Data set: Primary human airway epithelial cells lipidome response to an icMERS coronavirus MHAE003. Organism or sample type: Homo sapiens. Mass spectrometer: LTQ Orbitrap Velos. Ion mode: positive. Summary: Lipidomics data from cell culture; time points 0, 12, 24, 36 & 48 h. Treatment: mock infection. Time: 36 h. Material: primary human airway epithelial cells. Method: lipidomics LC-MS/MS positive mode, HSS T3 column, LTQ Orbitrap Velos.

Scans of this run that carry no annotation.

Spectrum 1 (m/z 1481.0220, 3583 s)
• 294.1740, 235
• 389.7567, 302
• 448.0029, 247
• 481.8680, 306
• 505.3770, 300
• 521.5220, 254
• 584.4039, 363
• 593.7733, 340
• 1015.8593, 329
• 1089.3209, 225
• 1143.6423, 237
• 1179.5585, 236
• 1228.3821, 228
• 1284.5038, 744
• 1294.0840, 196
• 1401.2339, 286
• 1419.1926, 285
• 1440.7369, 218
• 1451.1666, 999
• 1464.3097, 357
• 1474.8876, 213
• 1476.7280, 324

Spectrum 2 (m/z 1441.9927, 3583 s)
• 292.8206, 435
• 326.8593, 302
• 383.2654, 293
• 420.1720, 372
• 528.6892, 648
• 638.7655, 274
• 657.4564, 290
• 703.3641, 404
• 732.1123, 328
• 740.9619, 858
• 926.1780, 248
• 986.1165, 250
• 1004.4036, 474
• 1116.8751, 280
• 1148.8224, 297
• 1244.5708, 783
• 1256.9651, 335
• 1289.9675, 738
• 1343.0889, 319
• 1371.0360, 237
• 1391.5709, 616
• 1405.4951, 999

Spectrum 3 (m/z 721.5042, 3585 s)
• 180.2138, 83
• 184.2058, 999
• 185.0795, 154
• 189.1727, 55
• 244.1991, 47
• 272.3161, 57
• 283.1627, 55
• 292.2465, 52
• 295.0578, 51
• 324.1741, 76
• 326.3603, 57
• 330.9933, 54
• 353.9211, 51
• 441.3988, 66
• 472.3775, 110
• 474.0056, 64
• 476.6935, 138
• 482.7083, 156
• 503.0884, 45
• 506.5128, 98
• 607.6361, 171
• 631.5505, 116

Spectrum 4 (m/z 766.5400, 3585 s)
• 236.9187, 176
• 266.2393, 203
• 311.2924, 100
• 376.4128, 211
• 377.7816, 145
• 390.6570, 440
• 392.4019, 92
• 407.5014, 139
• 418.5071, 223
• 428.5184, 86
• 581.9592, 108
• 585.9222, 342
• 587.0114, 607
• 588.0798, 134
• 663.8906, 315
• 675.8508, 80
• 686.5632, 136
• 706.6050, 144
• 708.0112, 247
• 723.8384, 165
• 748.9086, 999
• 750.0815, 167

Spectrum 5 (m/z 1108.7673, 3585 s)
• 369.2511, 221
• 420.9237, 344
• 427.4813, 417
• 476.6560, 209
• 566.9912, 251
• 570.6857, 320
• 602.5374, 186
• 605.2148, 421
• 622.9169, 253
• 659.2847, 319
• 761.9832, 300
• 818.9753, 363
• 893.8951, 400
• 894.8352, 260
• 909.5565, 234
• 926.3076, 246
• 951.1395, 470
• 964.2656, 210
• 1009.0050, 244
• 1014.3441, 186
• 1045.7493, 324
• 1091.1624, 999

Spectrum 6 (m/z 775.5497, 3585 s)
• 113.1073, 63
• 151.0571, 24
• 169.0979, 28
• 184.0730, 999
• 185.0768, 154
• 186.0775, 92
• 286.2492, 24
• 293.3541, 24
• 329.7491, 24
• 438.9670, 26
• 495.2420, 37
• 552.3102, 30
• 605.5421, 31
• 618.7734, 23
• 633.5723, 46
• 634.5776, 176
• 667.6392, 22
• 745.8566, 22

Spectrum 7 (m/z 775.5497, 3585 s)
• 184.1667, 104
• 185.1550, 25
• 606.8557, 27
• 632.7787, 165
• 633.7747, 190
• 634.8793, 999
• 718.0210, 23
• 756.9978, 34
• 757.9691, 21

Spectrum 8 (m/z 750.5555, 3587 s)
• 262.1734, 56
• 338.3030, 68
• 380.7113, 52
• 422.7561, 84
• 430.3244, 45
• 525.4766, 61
• 544.6122, 65
• 546.8975, 46
• 553.6704, 49
• 591.8171, 62
• 606.7046, 162
• 607.8305, 238
• 608.8137, 62
• 609.8575, 712
• 663.6986, 999
• 689.7900, 177
• 700.2996, 57
• 707.7847, 363
• 731.3525, 50
• 732.0272, 62
• 733.6678, 108
• 739.5984, 63

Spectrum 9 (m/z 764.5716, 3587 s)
• 184.1919, 498
• 185.0956, 141
• 186.2120, 261
• 293.0761, 108
• 352.2008, 70
• 409.9086, 107
• 435.4464, 117
• 491.5515, 121
• 493.6800, 181
• 578.7922, 112
• 579.8210, 271
• 584.9109, 549
• 609.5635, 150
• 663.8152, 695
• 664.8130, 479
• 665.8091, 999
• 675.2483, 88
• 710.8228, 87
• 720.9440, 117
• 721.8894, 124
• 746.2004, 148
• 748.3578, 139

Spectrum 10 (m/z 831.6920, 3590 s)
• 184.1284, 999
• 646.8169, 22
• 773.8121, 38
• 813.9221, 119

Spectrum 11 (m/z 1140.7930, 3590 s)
• 358.7196, 251
• 478.8011, 192
• 558.5558, 231
• 564.6465, 416
• 605.6926, 381
• 638.7053, 266
• 654.9058, 805
• 743.6936, 214
• 744.9030, 191
• 750.5020, 409
• 838.6283, 210
• 898.1674, 391
• 905.8792, 205
• 961.8088, 377
• 979.1790, 999
• 996.3866, 259
• 1020.0261, 315
• 1060.4623, 387
• 1078.1277, 337
• 1106.2417, 365
• 1109.3075, 211
• 1124.3232, 373

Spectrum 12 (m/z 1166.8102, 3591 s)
• 386.3600, 238
• 492.6718, 242
• 578.4557, 222
• 580.5372, 261
• 604.9943, 453
• 633.5140, 337
• 663.0977, 251
• 666.7697, 268
• 673.7400, 424
• 680.8897, 867
• 682.9360, 265
• 827.0262, 231
• 843.1293, 195
• 859.3164, 238
• 929.1549, 288
• 1005.0625, 765
• 1027.8840, 401
• 1038.5067, 273
• 1075.3038, 207
• 1091.0991, 575
• 1147.0698, 241
• 1149.1552, 999

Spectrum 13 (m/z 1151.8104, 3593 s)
• 524.7719, 702
• 531.4076, 575
• 538.6144, 521
• 539.6050, 657
• 547.7216, 685
• 683.1025, 543
• 703.7650, 443
• 705.6206, 498
• 711.1895, 564
• 894.5853, 741
• 903.8845, 425
• 946.5311, 543
• 948.8890, 374
• 1001.4973, 755
• 1026.8267, 468
• 1062.2220, 626
• 1065.5011, 697
• 1077.1566, 384
• 1080.5782, 669
• 1092.4291, 585
• 1093.6387, 999
• 1134.2053, 702

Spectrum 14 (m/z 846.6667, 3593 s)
• 183.2083, 24
• 184.1408, 37
• 507.5375, 22
• 508.5364, 23
• 590.7067, 38
• 591.8308, 59
• 659.8287, 68
• 660.8199, 152
• 661.8137, 999
• 706.0519, 21
• 787.1605, 22
• 788.8109, 69
• 829.0707, 90
• 830.0480, 26

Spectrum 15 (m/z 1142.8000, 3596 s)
• 532.6062, 142
• 538.6177, 999
• 544.4761, 160
• 566.8792, 146
• 581.5085, 203
• 603.9854, 130
• 656.8873, 477
• 662.6132, 140
• 702.1199, 123
• 740.3861, 202
• 814.8969, 164
• 815.9458, 168
• 818.9899, 297
• 831.0184, 148
• 858.0374, 139
• 905.5397, 171
• 981.1890, 387
• 984.8861, 208
• 1003.1183, 185
• 1029.4352, 130
• 1031.0146, 199
• 1111.3971, 128

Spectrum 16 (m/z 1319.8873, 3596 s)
• 335.0884, 173
• 605.8624, 138
• 630.9147, 220
• 779.0227, 170
• 822.1736, 120
• 1008.4020, 151
• 1028.1841, 183
• 1029.3038, 191
• 1117.2144, 163
• 1122.4084, 130
• 1181.6007, 144
• 1208.2726, 147
• 1224.9231, 173
• 1226.3350, 145
• 1244.3162, 138
• 1253.4966, 132
• 1254.4198, 140
• 1257.7504, 253
• 1289.1252, 192
• 1293.0889, 999
• 1297.1617, 122
• 1302.4893, 378

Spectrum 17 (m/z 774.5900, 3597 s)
• 184.0926, 320
• 185.1067, 57
• 605.7374, 25
• 631.7599, 94
• 632.8134, 202
• 633.7554, 999
• 634.5090, 33
• 755.9086, 22
• 756.9471, 40

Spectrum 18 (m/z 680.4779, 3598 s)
• 505.3488, 25
• 617.8937, 60
• 623.1195, 39
• 624.7062, 38
• 644.9035, 87
• 662.0312, 65
• 662.9086, 999
• 663.8082, 168

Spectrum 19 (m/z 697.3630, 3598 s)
• 323.4036, 986
• 340.1710, 270
• 566.7820, 135
• 640.9056, 20
• 641.7774, 26
• 678.8049, 132
• 680.3810, 999

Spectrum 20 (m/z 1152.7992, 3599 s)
• 372.2720, 363
• 453.0509, 437
• 543.5515, 436
• 549.6436, 457
• 573.9559, 381
• 648.8250, 397
• 668.8790, 370
• 681.8384, 344
• 715.9152, 385
• 742.8315, 510
• 745.9569, 484
• 800.9730, 332
• 830.0020, 573
• 845.0100, 409
• 859.7522, 549
• 914.4149, 327
• 929.9583, 644
• 944.9969, 338
• 1065.5781, 358
• 1073.4585, 431
• 1095.2994, 537
• 1136.3921, 999

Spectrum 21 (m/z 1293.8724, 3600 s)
• 469.2258, 324
• 537.6068, 321
• 541.9678, 363
• 662.7162, 291
• 669.1353, 294
• 733.9944, 855
• 764.7925, 319
• 862.3906, 289
• 895.4043, 325
• 990.1570, 470
• 1003.2213, 430
• 1034.2284, 325
• 1047.3347, 309
• 1086.4918, 304
• 1105.3448, 374
• 1112.4030, 575
• 1156.3925, 564
• 1173.2219, 370
• 1180.5929, 315
• 1231.7385, 348
• 1258.3320, 374
• 1276.2855, 999

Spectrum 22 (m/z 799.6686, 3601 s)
• 184.1381, 999
• 184.8073, 122
• 658.8540, 239
• 781.9042, 276

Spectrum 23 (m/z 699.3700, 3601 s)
• 325.3932, 387
• 340.2182, 147
• 341.1561, 126
• 342.2063, 150
• 566.7842, 22
• 567.8336, 63
• 568.8512, 169
• 641.8452, 37
• 642.8351, 22
• 679.5129, 23
• 680.7775, 158
• 681.7507, 391
• 682.5466, 999
• 683.4172, 29
• 684.9474, 24

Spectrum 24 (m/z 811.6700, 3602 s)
• 184.1393, 964
• 184.8447, 149
• 606.9117, 21
• 627.7374, 23
• 628.7874, 181
• 670.8694, 119
• 751.7955, 156
• 752.7909, 999
• 753.6058, 52
• 793.9440, 289
• 794.7595, 22

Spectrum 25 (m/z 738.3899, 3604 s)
• 95.0857, 35
• 120.9659, 84
• 164.0079, 88
• 175.9338, 24
• 250.0183, 24
• 266.2836, 999
• 267.2873, 796
• 268.2916, 82
• 292.2976, 43
• 293.2857, 40
• 293.3034, 42
• 441.2398, 36
• 457.2921, 23
• 465.1942, 21
• 487.1160, 21
• 495.2507, 48
• 579.5226, 24
• 597.5113, 34
• 607.3966, 30
• 695.5007, 54
• 714.3904, 25

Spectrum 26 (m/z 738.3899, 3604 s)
• 268.3028, 46
• 441.4582, 39
• 482.5236, 46
• 575.7291, 55
• 583.7679, 82
• 597.7359, 87
• 606.8273, 41
• 607.5742, 60
• 611.8093, 42
• 615.7162, 52
• 637.7571, 41
• 663.7451, 369
• 664.8925, 38
• 678.7692, 40
• 679.7756, 55
• 681.7689, 76
• 682.8540, 80
• 694.9812, 80
• 695.7078, 999
• 719.9691, 228
• 720.9961, 242
• 721.8831, 72

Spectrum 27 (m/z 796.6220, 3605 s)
• 184.1041, 999
• 184.8350, 55
• 480.4471, 40
• 528.4977, 29
• 556.5433, 157
• 616.7411, 23
• 655.7819, 752
• 736.8964, 29
• 737.7832, 58
• 752.8451, 28
• 753.7297, 102
• 779.0375, 44
• 779.7666, 33

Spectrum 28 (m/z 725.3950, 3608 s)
• 363.4359, 312
• 364.4245, 999
• 388.3904, 77
• 390.4554, 356
• 606.7838, 32
• 608.9264, 111
• 610.0396, 23
• 624.8893, 23
• 625.8705, 22
• 626.7606, 34
• 627.8471, 44
• 628.8070, 43
• 651.8175, 32
• 652.8132, 23
• 667.9020, 25
• 669.6790, 382
• 670.8455, 159
• 682.8052, 99
• 683.8148, 26
• 707.8633, 222
• 708.8502, 405
• 709.9106, 30

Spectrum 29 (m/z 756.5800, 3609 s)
• 93.0698, 44
• 95.0855, 116
• 96.0890, 31
• 97.1009, 27
• 105.0702, 22
• 107.0855, 32
• 109.1013, 47
• 121.1013, 44
• 123.1165, 28
• 135.1162, 42
• 184.0732, 148
• 266.2840, 80
• 267.2869, 93
• 268.2899, 33
• 364.2609, 124
• 365.2646, 160
• 366.2668, 80
• 391.3203, 521
• 392.3235, 999
• 393.3265, 742

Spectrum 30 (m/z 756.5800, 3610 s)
• 364.3735, 761
• 365.3681, 999
• 366.3789, 518
• 366.9949, 35
• 390.4640, 20
• 391.4326, 240
• 392.4295, 450
• 393.4510, 332
• 394.3759, 24
• 615.7596, 251
• 737.8080, 57
• 738.7712, 430

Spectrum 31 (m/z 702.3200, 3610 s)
• 266.2838, 28
• 311.2570, 44
• 313.2731, 58
• 339.2889, 999
• 364.2602, 161
• 702.3198, 168

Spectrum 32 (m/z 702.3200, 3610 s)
• 339.3781, 264
• 364.3513, 999
• 365.3159, 24
• 390.3538, 74
• 392.4285, 58
• 645.7281, 33
• 684.0239, 51
• 684.7621, 186

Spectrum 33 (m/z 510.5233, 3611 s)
• 95.0856, 107
• 97.1010, 110
• 98.0969, 74
• 106.9085, 57
• 109.1015, 112
• 114.0911, 74
• 155.1179, 131
• 239.2364, 105
• 254.2471, 240
• 254.2845, 197
• 267.2672, 83
• 268.2947, 71
• 272.2951, 96
• 282.2781, 161
• 282.3157, 76
• 296.3306, 197
• 300.3259, 70
• 338.3785, 161
• 354.3722, 71
• 394.4403, 213
• 480.5107, 147
• 492.5112, 999

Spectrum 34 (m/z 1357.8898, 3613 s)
• 262.7219, 144
• 313.1377, 134
• 569.8561, 148
• 614.0613, 237
• 652.9142, 265
• 684.8089, 145
• 732.6120, 192
• 746.8555, 239
• 788.7609, 946
• 789.8639, 999
• 790.9614, 174
• 919.4242, 192
• 1008.2817, 215
• 1024.3934, 137
• 1155.2540, 230
• 1241.7150, 223
• 1245.2405, 180
• 1279.8090, 125
• 1281.0587, 188
• 1298.4713, 165
• 1301.3059, 165
• 1340.5668, 221

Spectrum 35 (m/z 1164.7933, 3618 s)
• 526.5533, 343
• 547.7128, 254
• 552.7860, 235
• 559.3999, 191
• 562.4749, 401
• 582.0955, 321
• 587.8178, 220
• 596.8008, 180
• 660.7642, 208
• 678.9663, 185
• 683.7930, 220
• 782.8252, 202
• 925.2256, 191
• 978.2742, 220
• 979.0903, 194
• 995.0050, 217
• 1002.0596, 354
• 1048.1666, 200
• 1090.8877, 262
• 1105.2833, 192
• 1133.1625, 236
• 1147.3052, 999

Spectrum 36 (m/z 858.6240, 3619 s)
• 184.1715, 54
• 196.2315, 482
• 197.0712, 26
• 228.1089, 29
• 246.1914, 999
• 468.5029, 35
• 590.7548, 35
• 592.7382, 24
• 603.8364, 83
• 618.6309, 38
• 673.8162, 961
• 674.7460, 32
• 717.9933, 47
• 760.9978, 26
• 798.0251, 32
• 800.2456, 24
• 801.0447, 47
• 827.0865, 30
• 840.0582, 76
• 841.0361, 206
• 841.9277, 29

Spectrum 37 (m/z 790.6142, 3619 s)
• 124.9992, 24
• 184.0730, 999
• 185.0766, 309
• 186.0773, 258
• 187.0808, 27

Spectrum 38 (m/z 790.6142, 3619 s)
• 184.1324, 167
• 185.1234, 74
• 186.1992, 48
• 605.7663, 101
• 606.8033, 999
• 607.7954, 39
• 611.7500, 21
• 773.9774, 23

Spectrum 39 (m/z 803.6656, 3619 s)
• 184.1595, 999
• 185.1404, 49
• 662.7830, 41
• 679.7634, 23
• 680.8199, 24
• 759.7314, 25
• 760.7944, 283
• 786.0049, 362

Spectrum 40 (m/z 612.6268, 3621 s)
• 356.3577, 30
• 408.6528, 79
• 422.6695, 34
• 436.6928, 32
• 450.7951, 40
• 464.7193, 54
• 468.7776, 106
• 478.8109, 45
• 480.7165, 33
• 482.7374, 101
• 492.7703, 40
• 496.7109, 148
• 508.7130, 27
• 510.7506, 157
• 524.7832, 155
• 538.7755, 150
• 550.9284, 31
• 552.8598, 104
• 566.7986, 48
• 576.8554, 32
• 594.8638, 999
• 595.9351, 31

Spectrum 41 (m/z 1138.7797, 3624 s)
• 456.7557, 239
• 509.2508, 176
• 526.5798, 143
• 534.6116, 191
• 536.4786, 196
• 544.8485, 278
• 552.3657, 150
• 577.6738, 266
• 578.7765, 376
• 636.0767, 167
• 652.2268, 202
• 656.1139, 196
• 699.3021, 236
• 800.8818, 149
• 816.5005, 286
• 896.1627, 194
• 984.9545, 206
• 1087.2324, 134
• 1107.2408, 543
• 1111.7805, 226
• 1114.9146, 137
• 1121.2244, 999

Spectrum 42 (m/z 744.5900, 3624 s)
• 184.1933, 601
• 379.4580, 35
• 390.4395, 20
• 392.4784, 22
• 489.2608, 45
• 504.5468, 53
• 603.7734, 999
• 604.4547, 42
• 612.9447, 46
• 613.9551, 94
• 711.5422, 29
• 725.9194, 44
• 726.8844, 108
• 727.6196, 22

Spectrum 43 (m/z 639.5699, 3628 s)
• 305.3650, 275
• 335.4154, 27
• 339.3941, 33
• 485.7594, 28
• 501.7653, 42
• 508.8023, 27
• 513.6769, 34
• 527.6796, 162
• 565.8035, 32
• 576.9069, 28
• 579.8174, 29
• 581.8604, 48
• 583.6047, 886
• 592.7433, 45
• 602.9030, 27
• 603.7679, 63
• 604.8302, 84
• 607.7545, 46
• 609.8211, 40
• 620.8455, 285
• 621.8108, 999
• 622.7443, 118

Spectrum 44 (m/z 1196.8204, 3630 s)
• 585.8115, 234
• 600.2852, 316
• 621.5728, 271
• 652.0969, 268
• 709.0656, 279
• 710.9180, 976
• 872.8936, 338
• 881.8994, 392
• 912.9681, 438
• 956.9590, 452
• 970.0233, 306
• 999.1456, 247
• 1035.1532, 321
• 1077.3389, 238
• 1084.3494, 446
• 1085.0487, 313
• 1111.1669, 305
• 1121.0870, 318
• 1139.0155, 365
• 1165.3729, 224
• 1179.3025, 999
• 1189.0803, 515

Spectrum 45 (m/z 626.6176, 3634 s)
• 299.3692, 33
• 318.3902, 21
• 386.6863, 22
• 452.6913, 22
• 468.7177, 23
• 482.6660, 84
• 510.7352, 30
• 563.7506, 35
• 568.7465, 184
• 569.6509, 97
• 570.6166, 822
• 571.5394, 27
• 590.9282, 30
• 591.9248, 20
• 594.7815, 24
• 607.7657, 63
• 608.8259, 999
• 609.7370, 73

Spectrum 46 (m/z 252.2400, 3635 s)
• 138.8504, 89
• 140.1669, 719
• 140.8468, 90
• 151.9402, 26
• 153.1814, 999
• 153.8678, 165
• 196.0809, 29

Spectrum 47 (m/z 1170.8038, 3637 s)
• 514.3700, 247
• 531.1094, 256
• 532.6870, 247
• 551.8893, 268
• 566.3538, 263
• 583.4398, 197
• 584.5038, 219
• 622.8348, 298
• 641.9786, 206
• 666.9634, 440
• 685.0807, 655
• 753.1772, 191
• 811.0099, 392
• 817.0693, 200
• 846.5101, 499
• 1009.1622, 999
• 1070.5299, 234
• 1077.8870, 191
• 1099.0699, 205
• 1143.4358, 329
• 1153.0437, 724
• 1154.3108, 241

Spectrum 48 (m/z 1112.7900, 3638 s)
• 222.8018, 414
• 337.2542, 383
• 456.4400, 612
• 498.6564, 400
• 510.5264, 736
• 511.4792, 356
• 534.2449, 300
• 552.4326, 623
• 602.0112, 425
• 607.6917, 362
• 752.1427, 317
• 787.8237, 474
• 797.9241, 426
• 853.0474, 320
• 915.2231, 370
• 957.9070, 364
• 1000.3810, 315
• 1013.2308, 408
• 1053.7513, 428
• 1082.9165, 319
• 1095.2223, 755
• 1096.0530, 999

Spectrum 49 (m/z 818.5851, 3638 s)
• 146.9812, 31
• 156.1385, 106
• 184.0731, 999
• 185.0769, 277
• 186.0773, 205
• 187.0815, 49
• 221.1865, 21
• 373.2406, 148
• 484.2459, 26
• 730.2692, 20

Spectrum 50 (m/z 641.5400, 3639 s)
• 301.3365, 24
• 581.8903, 22
• 585.6993, 45
• 605.8851, 67
• 622.9598, 300
• 623.8613, 999
• 624.6682, 71

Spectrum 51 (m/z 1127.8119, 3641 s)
• 446.6786, 183
• 498.5075, 185
• 499.5578, 224
• 515.8322, 178
• 517.2260, 204
• 523.5354, 348
• 524.4239, 477
• 525.3990, 497
• 540.7040, 142
• 541.5480, 133
• 675.8295, 151
• 758.0175, 337
• 784.9872, 142
• 859.9570, 160
• 877.9949, 134
• 972.3578, 157
• 1028.0035, 141
• 1068.2704, 286
• 1081.2417, 189
• 1105.8273, 139
• 1110.2834, 999
• 1111.2039, 144

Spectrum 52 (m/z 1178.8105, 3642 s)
• 566.7877, 192
• 576.7816, 84
• 582.8339, 134
• 587.8463, 85
• 615.8950, 84
• 620.6592, 90
• 675.0195, 150
• 692.9663, 999
• 758.9955, 91
• 819.0170, 94
• 845.3092, 99
• 855.0759, 821
• 937.9811, 194
• 1005.3678, 115
• 1017.0269, 604
• 1067.2869, 129
• 1089.1775, 103
• 1119.2776, 137
• 1121.1875, 160
• 1147.4446, 153
• 1161.3866, 397
• 1162.1458, 155

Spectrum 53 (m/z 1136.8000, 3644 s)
• 390.0034, 141
• 531.1154, 136
• 532.8352, 220
• 534.1123, 199
• 576.4512, 120
• 633.0432, 450
• 650.8424, 999
• 651.5044, 181
• 679.5792, 104
• 744.4303, 149
• 813.1954, 113
• 829.3489, 103
• 862.3107, 121
• 869.9885, 120
• 895.7115, 118
• 901.2980, 148
• 932.8480, 161
• 1002.9473, 120
• 1025.0315, 188
• 1102.0702, 143
• 1118.1747, 375
• 1120.6326, 139

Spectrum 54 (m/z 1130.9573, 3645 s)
• 292.3110, 183
• 473.9090, 281
• 522.5667, 885
• 527.5452, 293
• 531.5640, 250
• 554.4080, 192
• 626.8997, 999
• 644.8623, 685
• 678.6874, 197
• 728.9623, 170
• 758.8784, 187
• 879.2478, 293
• 969.0519, 516
• 970.1101, 243
• 1003.4436, 199
• 1019.2214, 690
• 1053.3351, 166
• 1069.8065, 194
• 1071.3623, 248
• 1073.2791, 206
• 1095.6608, 254
• 1113.3165, 207

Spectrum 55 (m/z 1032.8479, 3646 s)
• 371.6716, 355
• 422.3955, 316
• 430.4146, 804
• 472.4935, 314
• 564.8406, 698
• 565.8835, 752
• 603.8820, 400
• 631.8962, 282
• 694.7820, 273
• 724.7784, 266
• 919.7899, 250
• 921.1842, 590
• 957.3114, 407
• 973.0900, 420
• 974.0829, 385
• 975.1133, 566
• 976.5942, 385
• 1000.2300, 296
• 1001.2460, 325
• 1014.3855, 304
• 1015.2305, 999
• 1016.2772, 477

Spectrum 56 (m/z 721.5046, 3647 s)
• 184.1572, 541
• 185.1232, 84
• 333.2247, 46
• 424.5020, 42
• 494.7359, 46
• 594.6513, 48
• 596.6144, 51
• 617.1067, 46
• 621.5845, 240
• 636.3888, 55
• 663.6993, 999
• 664.7970, 148
• 675.8521, 40
• 676.9033, 101
• 677.8079, 583
• 686.8519, 53
• 687.9207, 60
• 690.8846, 40
• 693.8458, 50
• 703.9009, 268
• 704.8788, 159
• 705.9255, 192

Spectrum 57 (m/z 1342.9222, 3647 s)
• 405.4438, 352
• 651.8208, 449
• 668.1207, 378
• 699.6565, 318
• 758.8331, 391
• 774.8337, 328
• 879.9174, 539
• 1028.3820, 423
• 1031.7544, 536
• 1051.1647, 317
• 1052.2532, 999
• 1091.0743, 463
• 1095.5186, 918
• 1107.2968, 277
• 1141.5131, 438
• 1186.1808, 320
• 1190.2920, 427
• 1215.4611, 361
• 1226.4764, 318
• 1231.3038, 375
• 1309.7552, 479
• 1324.4227, 390

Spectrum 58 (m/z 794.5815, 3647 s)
• 120.9659, 414
• 144.1023, 66
• 146.9816, 112
• 164.0080, 884
• 165.0695, 54
• 184.0731, 999
• 231.9749, 54
• 320.1197, 59
• 397.6661, 61
• 451.9544, 52
• 485.4391, 61
• 495.2515, 59
• 552.3134, 92
• 604.6008, 57
• 631.5634, 757
• 632.6287, 63
• 642.7964, 61
• 653.5467, 941
• 669.7537, 56
• 679.0703, 54
• 735.5298, 187
• 751.5275, 184

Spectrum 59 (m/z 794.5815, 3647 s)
• 184.1089, 49
• 607.8888, 35
• 609.8366, 63
• 613.8541, 44
• 614.8668, 52
• 621.8995, 65
• 632.9227, 55
• 638.7938, 33
• 639.8102, 123
• 641.9001, 29
• 653.7189, 826
• 670.8542, 80
• 671.7877, 64
• 696.9321, 35
• 726.7914, 27
• 735.7510, 478
• 736.7426, 41
• 751.1442, 64
• 751.7629, 999
• 753.0636, 36
• 776.8190, 273
• 777.9182, 59

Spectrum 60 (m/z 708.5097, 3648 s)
• 109.1005, 24
• 184.0729, 390
• 185.0766, 61
• 495.2647, 241
• 551.3276, 682
• 607.3898, 999
• 663.4525, 718

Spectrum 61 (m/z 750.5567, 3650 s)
• 184.1335, 102
• 366.6800, 67
• 459.9124, 101
• 481.6566, 98
• 512.5709, 82
• 518.7898, 92
• 521.7440, 79
• 584.9313, 221
• 597.9310, 85
• 600.6665, 58
• 607.9294, 102
• 609.8772, 83
• 634.9108, 89
• 650.9391, 61
• 663.7247, 999
• 675.1073, 118
• 690.8695, 89
• 695.1802, 147
• 703.9017, 170
• 705.8777, 179
• 707.8423, 205
• 733.1013, 162

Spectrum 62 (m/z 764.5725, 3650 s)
• 184.1470, 107
• 186.0225, 23
• 311.2979, 24
• 577.7881, 27
• 579.8316, 189
• 632.6434, 24
• 662.0952, 22
• 663.6824, 556
• 664.7029, 285
• 665.6445, 999
• 666.5599, 64
• 683.9459, 25
• 687.9308, 33
• 705.2786, 25
• 706.8378, 60
• 716.3726, 24
• 721.7827, 107
• 728.9286, 31
• 746.1951, 24
• 746.9143, 133
• 747.8673, 29

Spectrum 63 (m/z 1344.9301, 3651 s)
• 507.9010, 683
• 514.7512, 259
• 537.8722, 272
• 713.9178, 294
• 757.8257, 263
• 760.6704, 290
• 805.8979, 270
• 852.0923, 412
• 1005.2120, 500
• 1053.3268, 263
• 1157.4777, 402
• 1227.3323, 432
• 1229.3154, 364
• 1238.6783, 271
• 1257.2637, 300
• 1261.2313, 385
• 1262.6982, 502
• 1288.2727, 275
• 1297.4017, 265
• 1327.0803, 999
• 1334.3746, 376
• 1340.0085, 353
